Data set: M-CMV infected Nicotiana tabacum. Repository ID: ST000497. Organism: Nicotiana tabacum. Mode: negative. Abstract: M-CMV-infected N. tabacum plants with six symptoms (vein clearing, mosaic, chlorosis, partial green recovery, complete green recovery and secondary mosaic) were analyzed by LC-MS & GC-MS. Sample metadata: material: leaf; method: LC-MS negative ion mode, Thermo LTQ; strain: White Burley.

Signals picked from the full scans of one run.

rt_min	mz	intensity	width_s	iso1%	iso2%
3.55	509.2	1.1e3	6	-	-
3.55	884.4	1.0e3	3	53	-
3.55	441.5	8.9e2	3	-	-
3.55	335.0	8.7e2	4	-	-
3.55	820.4	7.9e2	4	-	-
3.55	616.7	7.4e2	5	-	-
3.55	693.5	7.3e2	6	-	-
3.56	221.0	5.7e3	2	-	-
3.56	220.4	1.7e3	3	-	-
3.56	328.4	1.1e3	4	-	-
3.56	429.1	9.5e2	7	-	-
3.56	599.0	8.6e2	5	-	-
3.56	510.3	8.2e2	6	-	-
3.56	642.5	7.6e2	5	-	-
3.56	565.1	7.5e2	4	-	-
3.56	334.2	7.4e2	5	-	-
3.57	454.3	2.1e3	2	-	-
3.57	314.3	1.1e3	5	-	-
3.57	470.4	9.3e2	11	-	-
3.57	272.8	9.1e2	6	-	-
3.57	688.5	8.9e2	6	-	-
3.57	814.1	8.5e2	2	-	-
3.57	604.6	8.5e2	2	-	-
3.58	369.1	2.8e3	3	31	-
3.58	411.1	2.7e3	6	31	-
3.58	430.3	1.1e3	6	-	-
3.58	530.9	1.0e3	4	-	-
3.59	341.3	2.8e3	5	-	-
3.59	585.1	1.6e3	11	-	-
3.59	435.4	1.6e3	2	45	-
3.59	731.3	1.2e3	3	43	-
3.59	573.4	7.5e2	6	-	-
3.60	519.0	3.1e3	2	-	-
3.60	507.5	2.2e3	2	32	-
3.60	623.4	1.9e3	4	54	-
3.60	731.0	1.8e3	4	31	-
3.60	851.2	1.7e3	4	-	-
3.60	286.1	1.3e3	2	-	-
3.60	853.3	1.0e3	6	-	-
3.60	490.5	5.7e3	3	39	-
3.60	250.9	2.1e3	10	-	-
3.60	518.3	1.2e3	2	-	-
3.60	905.2	1.2e3	3	-	-
3.60	607.7	9.4e2	5	-	-
3.60	509.4	8.1e2	5	-	-
3.60	512.4	7.6e2	4	-	-
3.60	756.6	7.3e2	4	-	-
3.61	535.3	5.5e3	2	30	-
3.61	449.3	5.2e3	2	-	-
3.61	299.3	4.9e3	2	-	-
3.61	197.1	1.7e3	5	-	-
3.61	410.5	1.3e3	7	-	-
3.61	323.1	7.8e2	13	-	-
3.61	252.5	7.5e2	3	-	-
3.62	220.9	4.6e3	2	-	-
3.62	983.3	3.9e3	4	46	26
3.62	373.3	2.4e3	2	25	-
3.62	835.4	2.1e3	3	77	-
3.62	237.0	1.6e3	5	-	-
3.62	477.1	1.1e3	4	-	-
3.62	566.7	7.7e2	3	-	-
3.63	399.2	3.1e3	2	29	-
3.63	847.5	1.0e3	4	-	-
3.63	469.3	9.4e2	5	-	-
3.63	312.5	8.2e2	7	-	-
3.63	615.0	7.4e2	3	-	-
3.64	502.1	1.2e3	4	-	-
3.64	480.4	1.0e3	2	-	-
3.64	598.3	8.1e2	8	-	-
3.64	789.4	1.5e3	3	49	-
3.64	331.2	1.3e3	2	-	-
3.64	455.3	1.3e3	3	-	-
3.64	471.4	1.1e3	7	-	-
3.64	522.9	9.7e2	3	-	-
3.64	630.2	9.0e2	4	-	-
3.65	228.2	3.1e3	2	-	-
3.65	160.3	2.3e3	12	-	-
3.65	371.3	1.9e3	2	-	-
3.65	520.1	1.6e3	2	-	-
3.65	479.1	1.5e3	2	-	-
3.65	577.2	1.4e3	5	-	-
3.65	631.1	1.3e3	2	-	-
3.65	493.4	9.1e2	5	-	-
3.65	459.0	8.0e2	4	-	-
3.65	787.4	7.9e2	1	-	-
3.66	601.1	3.6e3	2	34	-
3.66	457.1	3.1e3	2	-	-
3.66	215.2	2.3e3	3	17	-
3.66	260.9	1.4e3	2	27	-
3.66	379.3	1.3e3	3	-	-
3.66	579.2	1.2e3	9	59	-
3.66	543.9	1.2e3	7	-	-
3.66	881.3	1.0e3	8	-	-
3.67	468.4	1.8e3	2	-	-
3.67	461.3	1.6e3	3	48	-
3.67	315.3	1.3e3	4	-	-
3.67	444.4	1.2e3	3	-	-
3.67	407.4	1.0e3	4	-	-
3.67	883.7	9.4e2	2	-	-
3.67	858.1	9.2e2	2	-	-
3.67	857.1	8.1e2	3	-	-
3.67	700.5	7.7e2	7	-	-
3.68	843.3	5.3e3	2	50	21
3.68	842.6	1.7e3	3	-	-
3.68	859.0	1.4e3	5	-	-
3.68	503.2	9.9e2	5	-	-
3.68	668.1	8.9e2	5	-	-
3.68	499.1	2.1e3	2	-	-
3.68	705.7	9.8e2	2	-	-
3.68	500.5	9.7e2	4	-	-
3.68	575.2	8.2e2	10	-	-
3.69	603.2	5.7e3	2	27	-
3.69	517.4	2.3e3	3	-	-
3.69	688.3	2.1e3	2	-	-
3.69	251.1	1.9e3	2	-	-
3.69	301.2	9.0e2	5	-	-
3.70	698.4	4.0e3	3	45	-
3.70	221.0	3.9e3	3	-	-
3.70	399.2	2.4e3	3	34	-
3.70	851.4	1.8e3	2	63	-
3.70	387.3	1.6e3	3	-	-
3.70	697.3	8.0e2	4	-	-
3.71	420.3	1.3e3	2	-	-
3.71	406.5	1.1e3	6	-	-
3.71	421.2	1.0e3	3	-	-
3.71	593.4	7.6e2	20	-	-
3.72	449.2	3.8e3	3	31	-
3.72	488.4	3.1e3	2	-	-
3.72	565.3	1.3e3	8	48	-
3.72	652.3	1.1e3	4	-	-
3.72	510.4	1.1e3	4	-	-
3.72	265.0	9.2e2	9	-	-
3.73	541.7	2.3e3	3	-	-
3.73	884.5	2.2e3	2	35	-
3.73	595.3	1.7e3	6	-	-
3.73	485.2	9.8e2	3	-	-
3.73	781.5	9.6e2	4	-	-
3.73	788.6	7.5e2	2	-	-
3.73	509.4	1.7e3	3	-	-
3.73	348.4	1.1e3	5	-	-
3.73	491.4	1.1e3	4	-	-
3.73	487.1	9.9e2	3	-	-
3.73	425.2	8.8e2	2	-	-
3.73	355.2	8.7e2	6	-	-
3.73	501.3	8.4e2	2	-	-
3.73	280.3	8.1e2	4	-	-
3.73	435.3	7.7e2	16	-	-
3.73	545.4	7.4e2	3	-	-
3.74	714.3	2.2e3	2	49	-
3.74	266.9	2.0e3	4	23	-
3.74	749.5	9.9e2	3	-	-
3.74	246.5	9.5e2	3	-	-
3.74	356.9	7.5e2	4	-	-
3.75	341.3	5.5e3	3	28	-
3.75	339.2	2.9e3	2	-	-
3.75	600.3	1.7e3	3	-	-
3.75	340.6	1.4e3	3	-	-
3.75	386.9	1.3e3	3	-	-
3.75	533.3	8.7e2	6	-	-
3.75	663.3	8.4e2	4	-	-
3.75	364.4	7.7e2	2	-	-
3.76	429.3	2.1e3	2	32	-
3.76	625.3	1.2e3	3	-	-
3.76	275.1	9.5e2	4	-	-
3.76	316.1	7.7e2	8	-	-
3.77	371.1	2.4e3	3	-	-
3.77	94.0	2.1e3	70	-	-
3.77	206.6	1.8e3	7	-	-
3.77	417.4	1.0e3	8	-	-
3.77	841.4	8.8e2	5	-	-
3.77	350.8	7.7e2	7	-	-
3.77	144.3	5.9e3	12	-	-
3.77	146.0	5.7e3	30	-	-
3.77	819.3	4.2e3	2	-	-
3.77	253.1	3.3e3	2	-	-
3.77	516.2	2.6e3	6	-	-
3.77	579.1	1.3e3	3	-	-
3.77	596.3	1.2e3	6	48	-
3.77	563.3	9.8e2	3	-	-
3.77	850.8	9.4e2	8	-	-
3.77	607.2	7.8e2	5	-	-
3.78	938.2	5.1e3	2	44	24
3.78	321.2	3.7e3	2	18	-
3.78	578.5	1.7e3	2	-	-
3.78	577.6	1.1e3	3	-	-
3.78	704.4	7.6e2	6	-	-
3.79	424.3	5.8e3	2	44	27
3.79	387.3	3.8e3	2	-	-
3.79	785.3	2.0e3	2	46	-
3.79	388.4	1.7e3	3	-	-
3.79	576.6	1.4e3	2	-	-
3.79	211.9	1.4e3	3	-	-
3.79	437.3	1.0e3	4	-	-
3.79	746.5	8.0e2	3	-	-
3.79	381.1	7.9e2	3	-	-
3.79	462.3	7.6e2	4	-	-
3.79	551.4	7.5e2	17	-	-
3.80	461.1	1.3e3	4	-	-
3.80	533.4	1.2e3	4	-	-
3.80	653.3	9.3e2	4	-	-
